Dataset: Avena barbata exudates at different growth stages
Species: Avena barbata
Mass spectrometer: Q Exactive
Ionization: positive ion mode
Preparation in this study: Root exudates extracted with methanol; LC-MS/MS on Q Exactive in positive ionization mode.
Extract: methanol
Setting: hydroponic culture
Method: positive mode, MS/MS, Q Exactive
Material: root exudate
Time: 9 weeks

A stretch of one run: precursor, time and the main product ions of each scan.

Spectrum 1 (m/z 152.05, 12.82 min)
x=58.066 y=128
x=59.074 y=161
x=89.027 y=5
x=89.060 y=36
x=107.086 y=6
x=152.048 y=1000

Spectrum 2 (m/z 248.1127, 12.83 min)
x=86.061 y=44
x=86.097 y=374
x=98.061 y=60
x=104.071 y=39
x=116.071 y=59
x=132.066 y=101
x=182.082 y=82
x=194.082 y=44
x=230.103 y=251
x=248.114 y=1000

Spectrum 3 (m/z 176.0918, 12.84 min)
x=87.045 y=399
x=90.056 y=142
x=98.061 y=393
x=116.071 y=590
x=117.075 y=16
x=140.071 y=281
x=141.074 y=16
x=149.024 y=22
x=158.082 y=17
x=176.092 y=1000

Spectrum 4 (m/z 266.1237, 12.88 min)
x=86.061 y=26
x=98.061 y=26
x=116.071 y=28
x=182.082 y=46
x=212.092 y=22
x=230.103 y=142
x=248.114 y=1000
x=249.117 y=62
x=266.124 y=277

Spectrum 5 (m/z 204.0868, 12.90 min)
x=70.066 y=58
x=87.045 y=18
x=102.056 y=36
x=103.040 y=45
x=114.056 y=163
x=118.087 y=20
x=149.024 y=88
x=158.082 y=318
x=163.969 y=15
x=204.088 y=1000

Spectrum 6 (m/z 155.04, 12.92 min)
x=95.061 y=79
x=110.072 y=1000
x=131.962 y=115
x=138.017 y=68
x=149.973 y=164
x=155.043 y=226

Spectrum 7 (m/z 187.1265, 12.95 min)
x=83.087 y=127
x=88.023 y=875
x=104.993 y=360
x=105.049 y=45
x=142.069 y=52
x=163.019 y=20
x=187.127 y=1000

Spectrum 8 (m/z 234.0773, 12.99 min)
x=88.023 y=21
x=112.074 y=170
x=144.994 y=674
x=179.107 y=18
x=217.108 y=92
x=234.078 y=1000

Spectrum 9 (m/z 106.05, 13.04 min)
x=58.066 y=69
x=60.046 y=1000
x=70.066 y=37
x=88.040 y=162
x=88.077 y=66
x=106.051 y=65

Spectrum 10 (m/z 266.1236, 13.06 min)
x=86.061 y=93
x=104.054 y=63
x=181.098 y=46
x=182.082 y=50
x=229.119 y=140
x=230.103 y=146
x=247.130 y=104
x=248.114 y=1000
x=249.117 y=61
x=266.124 y=268

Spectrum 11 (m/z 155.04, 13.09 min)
x=83.061 y=22
x=95.061 y=77
x=110.072 y=1000
x=131.962 y=98
x=149.972 y=144
x=155.043 y=72

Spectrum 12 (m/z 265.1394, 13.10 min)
x=86.061 y=432
x=104.054 y=379
x=181.098 y=321
x=223.977 y=132
x=229.119 y=848
x=230.103 y=130
x=241.988 y=346
x=247.130 y=599
x=248.113 y=921
x=265.140 y=1000

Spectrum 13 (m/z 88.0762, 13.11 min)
x=70.030 y=57
x=70.066 y=232
x=72.045 y=67
x=72.082 y=233
x=88.077 y=1000

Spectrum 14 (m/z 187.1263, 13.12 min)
x=83.086 y=132
x=88.022 y=800
x=104.993 y=452
x=105.049 y=22
x=142.069 y=39
x=170.081 y=19
x=187.127 y=1000

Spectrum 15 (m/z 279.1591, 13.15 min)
x=57.071 y=126
x=149.024 y=1000
x=150.028 y=34
x=167.035 y=26
x=182.046 y=30
x=200.056 y=196
x=218.067 y=741
x=243.099 y=27
x=260.114 y=50
x=262.130 y=25

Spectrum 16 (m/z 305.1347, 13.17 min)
x=111.117 y=29
x=113.060 y=35
x=147.076 y=29
x=186.077 y=850
x=187.081 y=45
x=211.108 y=152
x=219.175 y=94
x=259.130 y=29
x=269.114 y=260
x=305.135 y=1000

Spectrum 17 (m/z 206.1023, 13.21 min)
x=80.050 y=16
x=110.061 y=21
x=122.061 y=39
x=140.071 y=31
x=142.036 y=21
x=149.024 y=28
x=152.071 y=32
x=170.082 y=125
x=188.092 y=164
x=206.103 y=1000

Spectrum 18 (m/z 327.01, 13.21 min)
x=98.985 y=1000
x=174.993 y=569
x=208.058 y=34
x=251.001 y=226
x=309.107 y=98
x=327.007 y=30

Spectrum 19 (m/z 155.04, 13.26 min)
x=95.061 y=74
x=110.072 y=1000
x=131.962 y=89
x=149.972 y=131
x=155.043 y=29

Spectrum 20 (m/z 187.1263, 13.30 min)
x=83.087 y=110
x=88.022 y=852
x=104.993 y=502
x=105.049 y=20
x=127.051 y=23
x=130.939 y=20
x=142.069 y=39
x=181.030 y=19
x=187.127 y=1000

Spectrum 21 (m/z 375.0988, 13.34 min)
x=83.023 y=507
x=139.012 y=222
x=199.044 y=1000
x=200.048 y=27

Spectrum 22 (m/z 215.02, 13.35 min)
x=62.061 y=30
x=74.097 y=265
x=98.996 y=1000
x=116.053 y=48
x=127.112 y=39
x=139.016 y=38
x=154.986 y=45
x=161.041 y=26
x=198.077 y=179
x=215.019 y=36

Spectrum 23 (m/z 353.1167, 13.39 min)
x=61.041 y=684
x=103.076 y=44
x=104.072 y=29
x=117.030 y=100
x=134.057 y=455
x=177.062 y=1000
x=178.065 y=35
x=321.921 y=36
x=330.921 y=271

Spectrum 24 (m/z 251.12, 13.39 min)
x=59.050 y=26
x=87.045 y=27
x=98.985 y=29
x=104.108 y=25
x=106.051 y=76
x=189.052 y=26
x=216.087 y=40
x=223.977 y=454
x=234.098 y=112
x=241.988 y=1000

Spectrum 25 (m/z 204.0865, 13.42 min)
x=56.051 y=10
x=70.066 y=70
x=102.056 y=26
x=103.040 y=39
x=114.056 y=154
x=149.024 y=11
x=158.082 y=354
x=159.085 y=14
x=204.088 y=1000

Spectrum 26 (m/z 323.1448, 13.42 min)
x=132.066 y=70
x=146.082 y=72
x=186.077 y=626
x=204.088 y=174
x=211.108 y=547
x=269.114 y=1000
x=287.088 y=74
x=287.125 y=92
x=305.135 y=577
x=323.146 y=867

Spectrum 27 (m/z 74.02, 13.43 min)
x=55.081 y=101
x=56.051 y=1000
x=57.071 y=89

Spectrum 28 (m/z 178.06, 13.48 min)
x=61.041 y=1000
x=62.044 y=22
x=74.025 y=130
x=117.030 y=175
x=134.057 y=104

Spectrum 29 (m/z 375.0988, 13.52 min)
x=83.023 y=484
x=139.012 y=200
x=199.045 y=1000
x=200.048 y=24

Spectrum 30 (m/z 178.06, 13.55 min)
x=61.041 y=1000
x=62.044 y=30
x=74.025 y=127
x=117.030 y=201
x=134.057 y=99

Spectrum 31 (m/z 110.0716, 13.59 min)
x=56.051 y=39
x=69.071 y=11
x=70.041 y=118
x=81.046 y=39
x=82.049 y=16
x=82.054 y=109
x=83.061 y=524
x=93.046 y=270
x=110.072 y=1000

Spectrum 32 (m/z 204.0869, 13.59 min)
x=70.066 y=65
x=102.056 y=30
x=103.040 y=43
x=114.056 y=158
x=130.050 y=28
x=149.024 y=23
x=158.082 y=347
x=159.085 y=16
x=170.046 y=34
x=204.088 y=1000

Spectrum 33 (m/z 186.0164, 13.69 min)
x=83.087 y=170
x=88.022 y=1000
x=104.993 y=37
x=105.048 y=30
x=158.014 y=61
x=163.019 y=248
x=176.023 y=31
x=181.029 y=279

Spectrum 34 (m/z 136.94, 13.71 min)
x=83.865 y=571
x=90.973 y=576
x=102.026 y=484
x=136.941 y=1000

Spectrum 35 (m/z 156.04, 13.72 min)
x=74.097 y=30
x=83.061 y=24
x=95.061 y=61
x=110.072 y=1000
x=111.075 y=34
x=130.064 y=21
x=156.043 y=264

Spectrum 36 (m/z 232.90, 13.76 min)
x=72.082 y=1000
x=232.902 y=966

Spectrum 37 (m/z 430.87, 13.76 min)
x=136.941 y=1000
x=234.918 y=878
x=235.922 y=21
x=332.896 y=216

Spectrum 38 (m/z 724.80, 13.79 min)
x=136.941 y=609
x=234.918 y=1000
x=235.921 y=25
x=330.879 y=22
x=332.896 y=699
x=333.899 y=24
x=430.873 y=136
x=528.850 y=419
x=529.854 y=24
x=626.827 y=99

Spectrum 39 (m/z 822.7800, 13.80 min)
x=136.941 y=512
x=234.918 y=1000
x=235.921 y=21
x=330.880 y=22
x=332.895 y=798
x=333.899 y=21
x=430.873 y=137
x=528.850 y=472
x=529.854 y=25
x=626.827 y=221

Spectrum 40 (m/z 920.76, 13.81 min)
x=136.941 y=419
x=234.918 y=1000
x=330.880 y=21
x=332.895 y=884
x=333.899 y=28
x=430.873 y=171
x=528.850 y=384
x=626.827 y=535
x=627.830 y=30
x=724.802 y=37

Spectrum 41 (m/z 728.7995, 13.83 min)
x=136.941 y=725
x=138.939 y=461
x=234.918 y=864
x=236.916 y=1000
x=238.915 y=160
x=332.895 y=364
x=334.894 y=750
x=336.892 y=251
x=530.849 y=381
x=532.847 y=408

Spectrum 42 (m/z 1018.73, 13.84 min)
x=136.941 y=393
x=234.918 y=1000
x=332.895 y=928
x=333.899 y=26
x=430.873 y=202
x=528.850 y=452
x=626.827 y=583
x=627.831 y=38
x=724.804 y=97
x=822.781 y=73

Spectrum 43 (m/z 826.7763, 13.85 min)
x=136.941 y=704
x=138.939 y=353
x=234.918 y=978
x=236.916 y=1000
x=332.895 y=541
x=334.894 y=875
x=336.892 y=243
x=530.849 y=514
x=532.848 y=386
x=630.825 y=232

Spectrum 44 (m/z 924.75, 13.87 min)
x=136.941 y=606
x=138.939 y=241
x=234.918 y=1000
x=236.916 y=826
x=332.895 y=688
x=334.894 y=936
x=530.849 y=413
x=532.847 y=231
x=628.826 y=507
x=630.824 y=445

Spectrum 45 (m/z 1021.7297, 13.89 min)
x=136.941 y=490
x=138.939 y=204
x=234.918 y=1000
x=236.916 y=657
x=332.895 y=690
x=334.894 y=730
x=432.872 y=174
x=530.849 y=376
x=628.826 y=451
x=630.825 y=281

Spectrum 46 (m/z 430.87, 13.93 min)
x=136.941 y=1000
x=234.918 y=827
x=235.922 y=26
x=332.895 y=196

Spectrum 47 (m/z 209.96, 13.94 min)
x=75.003 y=33
x=94.930 y=573
x=112.896 y=73
x=113.077 y=34
x=165.126 y=34
x=192.931 y=430
x=209.957 y=1000

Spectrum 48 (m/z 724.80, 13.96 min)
x=136.941 y=601
x=234.918 y=1000
x=332.895 y=730
x=333.899 y=25
x=430.873 y=147
x=528.850 y=459
x=529.855 y=27
x=626.827 y=100

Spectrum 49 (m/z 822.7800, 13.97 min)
x=136.941 y=497
x=234.918 y=1000
x=235.922 y=23
x=332.895 y=813
x=333.899 y=23
x=430.873 y=161
x=528.850 y=525
x=529.852 y=27
x=626.828 y=228

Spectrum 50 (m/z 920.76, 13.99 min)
x=136.941 y=428
x=234.918 y=1000
x=332.895 y=917
x=333.899 y=30
x=430.873 y=186
x=528.850 y=401
x=626.827 y=526
x=627.831 y=34
x=724.804 y=38

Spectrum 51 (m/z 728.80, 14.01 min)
x=136.941 y=753
x=138.939 y=487
x=234.918 y=852
x=236.916 y=1000
x=238.914 y=177
x=332.895 y=368
x=334.894 y=856
x=336.892 y=267
x=530.849 y=358
x=532.848 y=426

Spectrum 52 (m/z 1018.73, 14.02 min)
x=136.941 y=404
x=234.918 y=999
x=332.895 y=1000
x=333.898 y=28
x=430.873 y=225
x=528.850 y=458
x=626.827 y=588
x=627.830 y=38
x=724.804 y=89
x=822.781 y=62

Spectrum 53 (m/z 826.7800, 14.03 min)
x=136.941 y=729
x=138.939 y=385
x=234.918 y=1000
x=236.916 y=962
x=332.895 y=550
x=334.893 y=863
x=336.892 y=236
x=530.849 y=500
x=532.847 y=354
x=630.825 y=228

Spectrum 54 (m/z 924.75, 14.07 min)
x=136.941 y=525
x=138.939 y=251
x=234.918 y=1000
x=236.916 y=756
x=332.895 y=651
x=334.893 y=847
x=530.848 y=365
x=532.847 y=214
x=628.826 y=476
x=630.825 y=403

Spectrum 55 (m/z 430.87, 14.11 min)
x=136.941 y=1000
x=234.918 y=892
x=235.921 y=20
x=332.895 y=213

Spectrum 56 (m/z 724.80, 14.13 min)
x=136.941 y=608
x=234.918 y=1000
x=235.921 y=22
x=332.895 y=693
x=333.899 y=21
x=430.873 y=146
x=528.850 y=449
x=529.855 y=29
x=626.827 y=98

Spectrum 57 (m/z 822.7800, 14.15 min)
x=136.941 y=519
x=234.918 y=1000
x=332.895 y=785
x=333.899 y=25
x=430.873 y=127
x=528.850 y=468
x=529.853 y=26
x=626.827 y=215

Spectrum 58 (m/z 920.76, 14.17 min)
x=136.941 y=445
x=234.918 y=1000
x=332.895 y=933
x=333.899 y=29
x=430.873 y=185
x=528.850 y=421
x=529.853 y=24
x=626.827 y=605
x=627.830 y=41
x=724.805 y=37

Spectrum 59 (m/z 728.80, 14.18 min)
x=136.941 y=759
x=138.939 y=470
x=234.918 y=895
x=236.916 y=1000
x=238.914 y=180
x=332.895 y=373
x=334.893 y=805
x=336.892 y=274
x=530.849 y=371
x=532.847 y=441

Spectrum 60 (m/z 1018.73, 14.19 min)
x=136.941 y=393
x=234.918 y=1000
x=332.895 y=990
x=333.900 y=30
x=430.872 y=195
x=528.850 y=430
x=626.827 y=542
x=627.829 y=37
x=724.804 y=91
x=822.780 y=61

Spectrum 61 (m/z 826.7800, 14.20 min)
x=136.941 y=698
x=138.939 y=360
x=234.918 y=1000
x=236.916 y=926
x=332.895 y=557
x=334.894 y=911
x=336.892 y=222
x=530.849 y=489
x=532.848 y=361
x=630.825 y=224

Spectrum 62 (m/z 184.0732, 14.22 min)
x=60.082 y=52
x=86.097 y=217
x=87.101 y=9
x=125.000 y=107
x=184.074 y=1000

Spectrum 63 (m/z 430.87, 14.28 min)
x=136.941 y=1000
x=234.918 y=865
x=235.921 y=22
x=332.895 y=202

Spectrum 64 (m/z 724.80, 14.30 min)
x=136.941 y=610
x=234.918 y=1000
x=332.895 y=768
x=333.898 y=26
x=430.872 y=157
x=528.850 y=503
x=529.853 y=29
x=626.826 y=111

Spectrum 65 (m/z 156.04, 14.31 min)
x=74.097 y=84
x=95.061 y=22
x=110.072 y=683
x=111.075 y=17
x=130.063 y=86
x=131.962 y=42
x=149.973 y=71
x=156.043 y=1000

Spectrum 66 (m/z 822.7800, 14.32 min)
x=136.941 y=508
x=234.918 y=1000
x=332.895 y=797
x=333.898 y=23
x=430.872 y=141
x=528.850 y=496
x=529.853 y=26
x=626.827 y=217

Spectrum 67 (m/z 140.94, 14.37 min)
x=56.966 y=83
x=57.033 y=31
x=71.953 y=44
x=85.077 y=249
x=95.086 y=46
x=98.072 y=154
x=98.976 y=933
x=112.088 y=550
x=116.987 y=1000
x=134.997 y=878

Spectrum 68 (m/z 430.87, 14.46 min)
x=136.941 y=1000
x=234.918 y=833
x=235.921 y=26
x=332.895 y=208

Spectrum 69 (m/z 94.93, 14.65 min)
x=67.056 y=48
x=68.050 y=32
x=77.942 y=29
x=94.930 y=1000

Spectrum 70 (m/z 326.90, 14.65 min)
x=98.985 y=1000
x=174.993 y=669
x=184.939 y=95
x=244.012 y=158
x=251.001 y=275
x=266.942 y=34
x=326.900 y=113

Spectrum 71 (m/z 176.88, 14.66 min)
x=61.041 y=22
x=88.022 y=57
x=88.040 y=8
x=101.061 y=12
x=118.087 y=329
x=131.971 y=9
x=149.024 y=401
x=176.876 y=1000

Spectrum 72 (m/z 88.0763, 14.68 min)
x=70.066 y=236
x=71.069 y=5
x=72.045 y=66
x=72.082 y=236
x=88.077 y=1000

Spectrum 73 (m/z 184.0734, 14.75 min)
x=60.082 y=51
x=86.097 y=212
x=87.101 y=6
x=98.985 y=6
x=104.108 y=7
x=125.000 y=109
x=184.074 y=1000

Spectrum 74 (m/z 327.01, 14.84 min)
x=98.985 y=1000
x=174.993 y=662
x=181.059 y=56
x=184.938 y=37
x=244.012 y=44
x=246.097 y=69
x=251.001 y=289
x=327.009 y=48

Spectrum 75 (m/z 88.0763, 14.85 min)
x=70.066 y=233
x=71.070 y=8
x=72.045 y=64
x=72.082 y=237
x=88.077 y=1000

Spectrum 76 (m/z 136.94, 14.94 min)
x=64.037 y=920
x=87.939 y=1000
x=89.044 y=946

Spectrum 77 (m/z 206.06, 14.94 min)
x=86.097 y=118
x=116.054 y=44
x=142.035 y=41
x=146.982 y=1000
x=149.024 y=80

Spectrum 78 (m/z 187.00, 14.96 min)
x=83.086 y=52
x=88.022 y=489
x=104.993 y=1000
x=142.069 y=27
x=163.019 y=68
x=181.030 y=60

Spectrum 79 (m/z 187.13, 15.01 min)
x=83.086 y=63
x=88.022 y=486
x=104.993 y=1000
x=142.050 y=24
x=142.069 y=24
x=163.019 y=30
x=181.029 y=25
x=187.127 y=660

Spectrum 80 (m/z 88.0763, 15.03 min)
x=70.066 y=226
x=71.069 y=11
x=72.045 y=68
x=72.082 y=229
x=88.077 y=1000

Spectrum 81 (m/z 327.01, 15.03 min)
x=98.985 y=1000
x=174.993 y=573
x=246.097 y=62
x=251.001 y=203
x=327.009 y=28

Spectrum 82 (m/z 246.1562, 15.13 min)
x=60.057 y=57
x=70.066 y=119
x=112.088 y=20
x=157.109 y=19
x=158.093 y=14
x=175.120 y=78
x=186.124 y=24
x=187.108 y=71
x=229.130 y=126
x=246.157 y=1000

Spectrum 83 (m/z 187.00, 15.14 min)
x=83.086 y=61
x=88.022 y=475
x=104.993 y=1000
x=142.069 y=29
x=163.018 y=71
x=181.030 y=56

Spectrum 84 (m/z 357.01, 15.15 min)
x=143.082 y=19
x=176.993 y=65
x=191.107 y=33
x=203.054 y=23
x=247.093 y=69
x=265.010 y=25
x=267.015 y=24
x=296.988 y=91
x=311.004 y=73
x=357.009 y=1000

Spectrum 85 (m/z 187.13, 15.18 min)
x=83.086 y=71
x=88.022 y=549
x=104.993 y=1000
x=163.019 y=33
x=181.029 y=37
x=187.127 y=717

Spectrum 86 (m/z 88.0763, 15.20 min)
x=70.066 y=230
x=72.045 y=73
x=72.082 y=212
x=88.077 y=1000

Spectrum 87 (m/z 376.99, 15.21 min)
x=286.999 y=489
x=288.000 y=13
x=316.974 y=41
x=330.989 y=634
x=331.993 y=51
x=376.995 y=1000

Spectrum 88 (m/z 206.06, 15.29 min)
x=86.097 y=109
x=116.053 y=51
x=142.035 y=63
x=146.982 y=1000
x=149.024 y=94

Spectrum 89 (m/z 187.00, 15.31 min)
x=83.087 y=57
x=88.022 y=399
x=104.993 y=1000
x=142.069 y=23
x=163.019 y=61
x=181.029 y=52

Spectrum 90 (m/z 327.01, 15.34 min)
x=98.985 y=1000
x=174.993 y=584
x=246.098 y=107
x=251.001 y=208
x=327.010 y=34

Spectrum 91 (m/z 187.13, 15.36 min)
x=83.086 y=48
x=88.022 y=306
x=104.993 y=1000
x=163.018 y=24
x=187.127 y=407

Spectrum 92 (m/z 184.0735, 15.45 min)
x=60.082 y=47
x=86.097 y=223
x=87.101 y=9
x=125.000 y=104
x=184.074 y=1000

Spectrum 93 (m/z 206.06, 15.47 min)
x=86.097 y=122
x=116.054 y=44
x=142.035 y=39
x=146.982 y=1000
x=149.024 y=73

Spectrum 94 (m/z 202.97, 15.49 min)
x=62.983 y=125
x=68.956 y=60
x=120.967 y=1000
x=138.055 y=81
x=143.032 y=91
x=157.050 y=115

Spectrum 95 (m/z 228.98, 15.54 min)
x=55.055 y=21
x=62.983 y=55
x=64.979 y=1000
x=83.087 y=53
x=104.993 y=322
x=111.045 y=30
x=129.055 y=40
x=168.964 y=384
x=169.968 y=27

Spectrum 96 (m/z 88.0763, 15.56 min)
x=70.066 y=238
x=72.045 y=65
x=72.082 y=182
x=88.077 y=1000

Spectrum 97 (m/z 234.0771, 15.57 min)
x=88.022 y=38
x=112.074 y=165
x=128.954 y=237
x=129.103 y=31
x=144.994 y=605
x=147.114 y=15
x=173.082 y=15
x=193.132 y=34
x=217.108 y=112
x=234.078 y=1000

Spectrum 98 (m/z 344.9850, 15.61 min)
x=104.993 y=661
x=180.979 y=29
x=262.982 y=1000
x=263.988 y=44
x=344.986 y=144

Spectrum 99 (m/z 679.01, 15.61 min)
x=104.993 y=113
x=186.996 y=415
x=268.999 y=1000
x=270.003 y=29
x=351.003 y=75
x=433.007 y=254
x=515.010 y=484
x=516.014 y=43
x=597.011 y=37
x=679.016 y=34

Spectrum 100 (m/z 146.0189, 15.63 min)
x=55.898 y=25
x=62.983 y=337
x=84.045 y=26
x=97.033 y=27
x=104.993 y=1000
x=121.967 y=31
x=123.965 y=42
